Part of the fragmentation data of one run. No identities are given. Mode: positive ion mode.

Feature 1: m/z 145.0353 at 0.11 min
Ion at 84.9599, int. 100; Ion at 97.0078, int. 4; Ion at 99.0441, int. 12; Ion at 102.9704, int. 24; Ion at 120.9809, int. 11; Ion at 121.9662, int. 23; Ion at 122.0193, int. 43

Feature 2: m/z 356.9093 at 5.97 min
Ion at 90.9768, int. 100; Ion at 220.9346, int. 54; Ion at 288.9216, int. 22

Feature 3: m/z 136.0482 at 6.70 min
Ion at 71.0294, int. 32; Ion at 126.9557, int. 16; Ion at 136.0490, int. 100

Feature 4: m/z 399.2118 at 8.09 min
Ion at 57.0704, int. 60; Ion at 156.1390, int. 6; Ion at 213.8160, int. 4; Ion at 399.2124, int. 100

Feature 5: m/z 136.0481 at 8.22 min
Ion at 109.0768, int. 8; Ion at 136.0484, int. 100
